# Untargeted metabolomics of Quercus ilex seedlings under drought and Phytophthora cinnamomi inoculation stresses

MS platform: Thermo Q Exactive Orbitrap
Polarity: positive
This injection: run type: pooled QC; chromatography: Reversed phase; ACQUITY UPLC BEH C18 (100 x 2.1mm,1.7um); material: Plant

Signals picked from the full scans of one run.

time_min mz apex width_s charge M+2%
8.65 199.1689 2.9e6 3 1 -
8.65 111.1166 2.0e6 3 1 -
8.66 290.2837 3.3e6 3 1 -
8.66 425.2502 1.5e6 3 1 -
8.66 118.9788 6.5e6 318 - -
8.67 261.1821 1.1e7 3 1 -
8.67 221.1895 2.2e6 3 1 -
8.67 553.2609 1.3e6 3 1 -
8.68 194.1512 1.8e6 3 1 -
8.68 102.9700 1.5e6 110 - -
8.69 172.1692 3.4e6 3 1 -
8.69 130.9873 2.9e6 111 - -
8.69 263.1976 2.8e6 3 1 -
8.69 527.2453 5.7e6 2 1 5
8.69 129.9795 3.1e6 103 - -
8.71 134.9962 8.5e6 104 - -
8.71 309.2782 1.5e6 5 1 -
8.72 369.2968 8.3e6 2 1 -
8.72 673.3909 2.5e6 2 1 -
8.73 347.3149 1.5e6 3 1 -
8.74 200.2369 9.6e6 3 1 -
8.74 460.2684 5.4e6 4 1 -
8.74 476.2633 4.7e6 3 - -
8.74 462.2477 2.8e6 3 1 -
8.74 444.2370 2.6e6 3 - -
8.74 474.2840 6.9e6 3 1 6
8.74 135.0800 4.2e6 2 1 -
8.74 499.1628 3.8e6 3 1 -
8.74 281.1378 3.0e6 3 1 -
8.74 483.2479 2.9e6 4 1 -
8.74 867.3696 2.8e6 3 1 23
8.74 247.5956 1.7e6 3 2 -
8.74 141.9583 1.6e6 82 - -
8.74 458.2525 1.3e6 3 1 -
8.74 434.1842 1.3e6 2 2 -
8.75 243.0955 6.8e6 3 2 -
8.75 119.0851 5.9e6 3 1 -
8.75 846.4407 3.9e6 2 1 18
8.75 227.0822 1.8e6 3 2 -
8.75 488.2996 1.4e6 3 1 -
8.75 446.2528 5.8e6 4 1 5
8.77 423.2344 1.7e6 3 1 -
8.78 459.4873 2.7e6 2 1 -
8.79 817.4329 4.2e6 3 1 -
8.79 487.3407 2.0e6 3 1 -
8.79 469.3304 1.8e6 3 1 -
8.79 252.2292 1.6e6 3 1 -
8.81 249.1456 2.6e6 3 1 -
8.81 227.1637 1.8e6 3 1 -
8.81 419.2395 1.5e6 3 1 -
8.82 263.1976 2.4e6 7 1 -
8.82 293.1506 1.3e6 2 1 -
8.83 521.2711 5.2e6 3 1 -
8.83 359.2186 2.0e6 3 1 -
8.83 309.2782 1.8e6 4 1 -
8.84 291.2677 1.4e6 4 1 -
8.84 489.3565 1.1e7 3 1 6
8.84 471.3460 7.4e6 3 1 -
8.84 635.4142 5.3e6 3 1 9
8.84 228.1954 5.2e6 2 1 -
8.84 881.4190 3.7e6 3 1 14
8.84 814.4934 3.4e6 3 1 12
8.84 797.4668 2.6e6 3 1 13
8.84 819.9506 1.9e6 2 1 -
8.84 468.3287 1.5e6 2 - -
8.84 513.3387 1.5e6 3 1 -
8.84 435.3249 1.3e6 3 1 -
8.85 296.2192 1.1e7 3 1 -
8.85 261.1820 2.9e6 4 1 -
8.85 205.1583 2.0e6 3 1 -
8.85 239.2001 1.3e6 4 - -
8.86 537.2660 9.1e6 8 1 6
8.87 297.1820 1.5e6 3 1 -
8.88 345.2393 1.3e6 10 1 -
8.90 74.0962 3.2e6 97 - -
8.90 140.0679 1.9e6 12 - -
8.90 125.9860 7.9e6 6 - -
8.91 817.4331 2.5e6 3 1 -
8.92 469.3303 1.6e6 3 1 -
8.92 487.3408 1.5e6 3 1 -
8.93 489.3566 1.0e7 3 1 6
8.93 471.3461 7.3e6 3 1 6
8.93 539.2822 5.6e6 3 1 5
8.93 635.4142 4.8e6 3 1 9
8.93 249.1820 3.9e6 3 1 -
8.93 881.4189 3.6e6 3 1 15
8.93 671.3753 2.8e6 3 1 -
8.93 797.4668 2.4e6 3 1 12
8.93 819.9504 2.0e6 2 1 -
8.93 331.0993 1.4e6 2 - -
8.93 435.3247 1.4e6 3 1 -
8.93 205.1583 1.3e6 2 - -
8.93 294.2060 8.3e6 2 1 -
8.93 221.1168 8.0e6 3 1 -
8.93 814.4932 4.3e6 3 1 13
8.93 325.2707 2.7e6 4 1 -
8.93 277.1793 2.1e6 3 1 -
8.93 203.1063 1.5e6 3 1 -
8.94 532.3108 1.5e6 7 - -
8.94 336.2520 1.4e6 3 1 -
8.94 513.3386 1.6e6 3 1 -
8.95 203.1791 3.6e6 7 - -
8.96 241.1768 1.4e6 3 - -
8.97 354.2841 5.0e6 3 1 -
8.97 415.2105 4.4e6 3 1 -
8.97 453.1664 1.5e6 2 1 -
8.97 359.2394 7.4e6 2 1 -
8.97 149.0958 3.5e6 3 1 -
8.97 90.9764 2.7e6 46 - -
8.97 173.9845 2.6e6 47 - -
8.98 79.0751 2.4e6 5 - -
8.99 657.3957 5.7e6 3 1 11
8.99 91.0522 5.3e6 2 1 25
8.99 721.5840 3.2e6 2 1 -
8.99 116.9876 1.4e6 3 - -
8.99 306.8899 1.3e6 2 - -
8.99 212.2367 4.5e6 3 1 -
8.99 76.0735 4.4e6 1 - -
8.99 101.0081 2.7e6 97 - -
8.99 74.0962 2.4e6 2 - -
8.99 301.8367 1.9e6 3 - -
8.99 76.3243 1.5e6 3 - -
9.00 134.0961 2.2e6 3 1 -
9.00 90.9763 2.6e6 2 - -
9.00 668.4354 1.9e6 3 1 -
9.00 735.3611 1.7e6 3 1 -
9.00 301.7335 1.3e6 3 - -
9.01 363.2496 1.4e6 3 - -
9.02 249.1818 4.1e6 3 1 -
9.02 553.2974 1.4e6 3 1 -
9.03 671.3751 5.2e6 3 1 -
9.03 333.2028 2.7e6 4 1 -
9.03 373.2107 1.9e6 3 1 37
9.03 351.2289 1.8e6 3 1 40
9.04 383.2759 5.7e6 3 1 -
9.06 263.1976 4.3e6 3 1 -
9.06 241.1768 2.8e6 3 1 -
9.06 241.2156 2.2e6 5 1 -
9.07 292.2241 1.7e6 4 1 -
9.08 453.3353 7.2e6 3 1 5
9.08 471.3460 2.1e6 3 1 -
9.09 489.3564 3.1e6 3 1 6
9.09 735.3614 1.6e6 3 1 -
9.09 272.2578 1.9e6 3 1 -
9.09 367.2811 1.7e6 7 1 -
9.10 539.2817 3.2e6 4 1 6
9.11 290.2836 5.7e6 3 1 -
9.11 803.4537 2.6e6 3 1 14
9.11 553.2970 2.5e6 3 1 -
9.11 140.0679 2.1e6 28 - -
9.11 269.1717 1.8e6 3 1 20
9.13 235.1688 6.4e6 3 1 -
9.14 337.0742 3.3e6 8 1 14
9.15 331.1873 1.9e6 3 1 -
9.15 338.2659 2.8e6 2 1 -
9.16 277.1793 9.0e6 3 1 -
9.16 161.0957 1.7e6 3 - -
9.17 511.3385 2.4e6 3 1 -
9.17 261.1820 1.5e6 3 1 -
9.18 173.9845 2.6e6 15 - -
9.18 437.1925 3.7e6 3 1 -
9.18 365.2654 1.9e6 4 1 -
9.21 369.2967 3.0e6 4 - -
9.21 478.3207 2.0e6 3 1 -
9.22 249.1845 2.8e6 3 1 -
9.23 271.1663 1.7e6 2 1 -
9.23 343.2949 4.5e6 3 1 -
9.23 365.2769 4.3e6 3 1 -
9.24 345.2030 8.4e6 3 1 2
9.24 323.2211 5.1e6 3 1 -
9.24 281.1719 1.7e6 3 1 -
9.24 351.2863 6.0e6 3 1 -
9.25 657.3961 2.4e6 3 1 9
9.25 453.3354 5.4e6 3 1 -
9.25 506.3832 1.5e6 3 1 -
9.26 389.2290 1.4e6 3 1 -
9.26 219.1739 1.9e6 3 - -
9.27 267.1562 2.3e6 2 1 -
9.28 277.1195 2.0e6 3 1 -
9.29 191.0851 4.8e6 3 1 -
9.30 221.1506 1.7e6 2 1 -
9.30 803.4538 4.3e6 3 1 13
9.30 318.3150 3.2e6 2 1 -
9.30 473.3616 1.8e6 3 1 -
9.32 338.2659 7.6e6 3 1 -
9.32 316.2241 2.2e6 3 1 -
9.34 173.9845 2.6e6 84 - -
9.34 351.2863 8.6e6 3 1 2
9.36 391.2447 7.0e6 3 1 3
9.37 289.1769 1.7e6 3 1 -
9.37 249.1845 1.6e6 3 1 -
9.38 313.2132 3.6e6 3 1 -
9.40 98.9839 9.1e6 88 - -
9.40 289.1534 3.5e6 2 1 -
9.40 267.1714 1.8e6 3 1 -
9.41 228.2682 4.0e6 3 1 -
9.42 316.2242 2.2e6 2 1 -
9.43 149.0229 8.5e6 2 - -
9.43 317.1144 2.0e6 2 1 -
9.43 278.2474 1.7e6 4 1 -
9.43 265.1769 1.3e6 3 - -
9.43 291.2289 1.4e6 3 1 -
9.45 455.1586 1.7e6 2 1 29
9.45 361.1767 1.4e6 2 - -
9.45 305.2106 8.1e6 2 1 -
9.46 149.0229 8.4e6 2 - -
9.46 316.2840 1.9e6 3 1 -
9.47 351.0987 7.5e6 3 1 7
9.47 74.0962 4.8e6 31 - -
9.47 90.9764 4.2e6 29 - -
9.47 91.0539 2.3e6 3 1 -
9.47 647.2605 2.1e6 2 1 -
9.47 397.0950 1.5e6 3 1 -
9.47 372.2162 1.3e6 2 1 -
9.47 318.2398 6.9e6 5 1 2
9.47 289.1533 1.7e6 3 1 -
9.48 296.2580 1.6e6 2 1 -
9.49 281.1719 4.1e6 3 1 -
9.49 613.2762 3.5e6 3 1 12
9.49 337.2343 1.5e6 3 - -
9.49 259.1899 1.5e6 2 - -
9.50 324.2161 3.0e6 3 1 -
9.50 310.2004 2.9e6 3 - -
9.50 310.2345 3.9e6 3 1 -
9.50 288.2530 2.7e6 3 1 -
9.50 121.0281 2.2e6 3 - -
9.51 317.1143 1.1e7 3 1 8
9.51 363.1106 8.9e6 3 1 3
9.51 369.1277 3.3e6 3 1 -
9.51 395.1370 3.1e6 3 1 -
9.51 338.2316 5.1e6 3 1 -
9.52 141.9583 1.5e6 73 - -
9.53 219.1738 1.3e6 3 - -
9.54 315.1924 4.8e6 3 1 -
9.54 293.2104 3.2e6 3 - -
9.55 91.0542 2.8e6 3 - -
9.55 91.0524 1.6e6 3 - -
9.55 83.0814 1.3e6 3 - -
9.58 383.2032 3.7e6 3 1 -
9.58 295.1664 1.8e6 3 1 -
9.59 497.3592 2.1e6 3 1 -
9.59 280.2630 3.4e6 3 1 -
9.59 333.1730 1.4e6 3 1 -
9.60 222.1824 1.2e7 2 1 -
9.62 293.2083 2.9e6 3 - -
9.62 285.2419 1.3e6 3 1 -
9.62 162.9912 2.2e6 264 - -
9.67 280.2630 1.7e6 3 - -
9.68 647.3390 3.6e6 4 1 11
9.68 296.2580 2.8e6 4 1 -
9.69 431.2548 2.5e6 2 1 -
9.69 235.1662 1.3e6 2 - -
9.70 365.2655 2.1e6 3 1 -
9.70 401.2421 2.0e6 2 1 31
9.73 280.2630 7.2e6 3 1 -
9.73 336.2292 1.3e6 3 - -
9.74 411.0929 5.6e6 3 1 17
9.74 310.2371 5.2e6 2 1 -
9.74 495.3436 1.4e6 4 1 -
9.74 389.1110 1.4e6 3 1 20
9.74 107.0489 1.3e6 3 - -
9.74 290.2321 2.6e6 2 1 -
9.74 231.1586 2.0e6 2 1 -
9.74 311.1613 1.9e6 3 1 -
9.76 269.2082 7.2e6 2 1 -
9.76 361.2342 1.5e6 3 1 -
9.77 224.0558 2.5e6 3 1 11
9.77 284.3307 4.9e6 3 1 -
9.79 318.2398 4.8e6 2 1 -
9.79 295.2247 1.4e6 8 1 -
9.79 199.1689 2.9e6 2 1 -
9.80 111.1166 1.6e6 2 - -
9.80 503.2606 1.5e6 2 1 -
9.80 304.2477 1.5e6 2 - -
9.81 313.2343 3.5e6 2 1 -
9.81 310.1684 2.0e6 2 1 -
9.81 264.1719 1.5e6 3 1 -
9.81 453.3331 1.4e6 3 1 -
9.82 324.2141 3.4e6 2 1 -
9.82 317.2081 2.2e6 3 1 -
9.82 149.0229 6.0e6 6 - -
9.82 315.1560 2.8e6 3 1 -
9.83 497.3592 5.4e6 3 1 5
9.83 357.2604 2.2e6 3 1 9
9.84 319.2238 3.8e6 3 1 -
9.84 279.2314 2.8e6 3 1 -
9.85 320.2554 4.2e6 4 1 -
9.85 297.2032 7.1e6 2 1 -
9.85 401.2865 1.9e6 2 1 -
9.86 269.2082 1.8e6 3 1 -
9.86 287.2212 2.6e6 2 1 -
9.86 311.1258 1.9e6 3 - -
9.87 395.2760 2.1e6 3 1 -
9.88 425.2138 5.9e6 3 1 -
9.88 242.2837 1.5e6 3 1 -
9.89 499.3750 1.8e6 2 1 -
9.90 647.3392 2.8e6 3 1 9
9.91 393.3078 2.4e6 2 1 -
9.91 335.2573 1.9e6 2 1 -
9.91 371.3261 1.9e6 2 1 -
9.92 694.3998 3.1e6 3 1 11
9.92 497.3100 1.8e6 2 1 -
9.92 350.1749 1.7e6 2 2 -
9.92 405.2604 1.5e6 2 1 -
9.92 402.3571 1.0e7 2 1 4
9.92 335.2187 1.4e6 2 - -
9.93 449.2865 1.4e6 3 1 -
9.94 322.2711 3.8e6 2 1 -
9.94 493.3125 1.6e6 2 1 -
9.95 394.3284 2.2e6 2 1 -
9.95 537.3389 1.4e6 2 1 -
9.96 107.0489 8.6e6 2 1 -
9.96 345.1820 5.0e6 2 1 7
9.96 195.1014 4.4e6 2 1 -
9.96 251.1638 3.4e6 2 1 -
9.96 352.2837 2.5e6 2 1 -
9.96 149.0594 1.8e6 2 - -
9.96 280.2243 1.7e6 2 1 -
9.96 338.2679 1.5e6 2 1 -
9.99 499.3752 1.6e6 3 1 -
9.99 325.1620 1.4e6 2 - -
9.99 397.2917 6.8e6 2 1 -
9.99 591.2706 5.4e6 4 1 9
9.99 336.2294 1.3e6 3 - -
10.00 518.3232 7.0e6 2 1 5
10.00 149.0229 4.1e6 5 - -
10.00 104.1067 3.9e6 2 - -
10.00 540.3051 3.8e6 2 1 -
10.00 298.2736 3.2e6 3 1 -
10.00 280.2631 3.1e6 2 1 -
10.00 278.6388 2.8e6 2 2 -
10.01 358.1636 1.1e7 2 2 -
10.01 694.3998 2.7e6 2 1 -
10.01 250.1409 2.4e6 2 1 -
10.01 249.1820 1.7e6 3 - -
10.01 261.2208 1.3e6 2 - -
10.01 322.2710 3.9e6 2 1 -
10.01 725.3646 1.8e6 2 1 -
10.02 476.2763 2.1e6 3 1 -
10.02 281.2471 7.4e6 2 1 -
10.02 299.2576 3.7e6 2 1 -
10.02 140.0679 2.1e6 46 - -
10.03 319.2238 2.0e6 4 1 -
10.03 337.2045 1.7e6 2 1 -
10.03 307.2602 2.6e6 2 1 -
10.04 228.2318 3.3e6 2 1 -
10.04 250.2136 2.7e6 2 1 -
10.05 274.2137 3.3e6 6 1 -
10.06 194.1147 2.8e6 2 - -
10.07 149.0229 3.8e6 21 - -
10.08 532.3472 7.1e6 2 1 5
10.08 553.2765 3.9e6 2 1 9
10.08 335.2574 2.8e6 2 1 -
10.08 599.2728 2.5e6 2 1 -
10.08 261.2209 1.8e6 2 1 21
10.08 605.2900 1.5e6 2 1 -
10.08 307.2239 1.4e6 3 1 -
10.08 497.3101 3.6e6 2 1 -
10.08 240.2317 1.9e6 2 1 -
10.08 341.3045 1.8e6 2 - -
10.09 363.2863 8.6e6 2 1 -
10.09 262.2137 2.4e6 3 1 -
10.10 394.3285 2.9e6 2 1 -
10.10 104.1068 1.0e7 2 1 -
10.10 518.3233 7.5e6 2 1 5
10.10 540.3053 4.4e6 2 1 -
10.10 278.6388 3.9e6 2 2 -
10.10 483.3803 1.8e6 3 1 -
10.11 333.2758 1.3e6 3 1 -
10.12 476.2764 2.8e6 2 1 -
10.12 338.2658 1.7e6 2 1 -
10.12 312.3620 4.6e6 3 1 -
10.13 250.2137 3.7e6 2 1 -
10.13 228.2318 2.9e6 2 1 -
10.16 464.2692 2.4e6 5 1 -
10.16 701.3708 5.4e6 2 1 10
10.16 359.1716 2.2e6 2 2 -
10.16 455.3512 1.6e6 3 1 -
10.16 355.2837 1.5e6 2 1 -
10.17 532.3472 5.8e6 2 1 5
10.17 485.1117 4.1e6 2 1 23
10.17 553.2765 2.9e6 2 1 13
10.17 599.2729 2.3e6 2 1 -
10.17 473.3618 2.2e6 2 1 -
10.17 261.2209 1.9e6 2 1 -
10.17 605.2899 1.6e6 2 1 -
10.17 335.2573 1.4e6 2 1 -
10.17 345.2394 7.0e6 2 1 -
10.17 305.2460 2.1e6 3 1 -
10.20 463.2657 9.2e6 5 - -
10.20 323.2551 5.5e6 3 1 -
10.20 270.3150 3.3e6 3 1 -
10.20 283.2627 2.0e6 3 1 -
10.20 312.1840 5.3e6 2 1 -
10.20 477.4382 4.9e6 2 1 -
10.20 739.3804 2.4e6 2 1 -
10.20 266.1876 2.2e6 2 - -
10.21 90.9764 7.2e6 43 - -
10.22 381.2756 4.0e6 2 1 -
10.22 430.3882 3.9e6 2 1 -
